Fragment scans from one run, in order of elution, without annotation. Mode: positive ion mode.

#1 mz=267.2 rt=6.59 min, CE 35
250.9 [1]
266.8 [100]

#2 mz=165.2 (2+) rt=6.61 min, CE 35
164.8 [100]
165.7 [2]

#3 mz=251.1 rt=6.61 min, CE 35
233.9 [1]
250.8 [100]

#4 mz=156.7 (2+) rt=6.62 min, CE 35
156.3 [100]

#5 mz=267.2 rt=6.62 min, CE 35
251.0 [1]
266.8 [100]

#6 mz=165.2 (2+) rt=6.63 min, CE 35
164.8 [100]
165.8 [1]

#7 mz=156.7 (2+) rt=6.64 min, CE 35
156.3 [100]

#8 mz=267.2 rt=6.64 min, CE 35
266.8 [100]

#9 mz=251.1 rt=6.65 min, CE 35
232.6 [1]
250.8 [100]

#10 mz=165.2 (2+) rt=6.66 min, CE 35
156.6 [1]
164.8 [100]

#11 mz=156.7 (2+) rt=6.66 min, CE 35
156.3 [100]

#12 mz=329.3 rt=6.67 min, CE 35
329.0 [100]

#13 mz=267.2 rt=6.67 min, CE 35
250.8 [1]
266.9 [100]

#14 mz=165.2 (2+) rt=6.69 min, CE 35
164.8 [100]
165.8 [1]

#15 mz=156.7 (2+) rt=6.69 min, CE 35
156.4 [100]

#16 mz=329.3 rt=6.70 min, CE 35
310.8 [1]
329.0 [100]

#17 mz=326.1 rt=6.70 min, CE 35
290.1 [18]
290.8 [100]
308.0 [4]

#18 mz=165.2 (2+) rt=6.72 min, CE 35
156.5 [1]
164.8 [100]
165.4 [5]

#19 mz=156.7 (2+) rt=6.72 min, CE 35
156.3 [100]

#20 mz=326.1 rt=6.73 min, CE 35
290.6 [100]
307.8 [5]

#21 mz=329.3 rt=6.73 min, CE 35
310.7 [1]
329.0 [100]

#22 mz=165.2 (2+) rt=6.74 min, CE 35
164.9 [100]
165.7 [2]

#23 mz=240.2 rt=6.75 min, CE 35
221.8 [1]
239.8 [100]

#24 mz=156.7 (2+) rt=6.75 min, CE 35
156.3 [100]

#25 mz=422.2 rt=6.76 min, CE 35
206.8 [18]
224.1 [12]
224.8 [61]
241.7 [8]
242.5 [73]
386.6 [16]
403.8 [30]
404.6 [100]

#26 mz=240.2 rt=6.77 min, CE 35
221.8 [2]
239.8 [100]

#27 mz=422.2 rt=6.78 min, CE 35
206.8 [24]
224.6 [69]
242.6 [80]
386.5 [15]
403.8 [27]
404.5 [100]

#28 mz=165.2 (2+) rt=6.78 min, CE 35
164.8 [100]
165.8 [3]

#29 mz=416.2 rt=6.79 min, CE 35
253.9 [1]
254.9 [1]
415.9 [100]

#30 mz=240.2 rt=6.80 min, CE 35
221.9 [1]
239.8 [100]

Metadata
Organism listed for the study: Solanum lycopersicum
Mass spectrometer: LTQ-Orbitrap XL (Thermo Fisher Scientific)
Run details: ecotype: Micro-Tom; cultivar: Micro-Tom; tissue: fruit
Title: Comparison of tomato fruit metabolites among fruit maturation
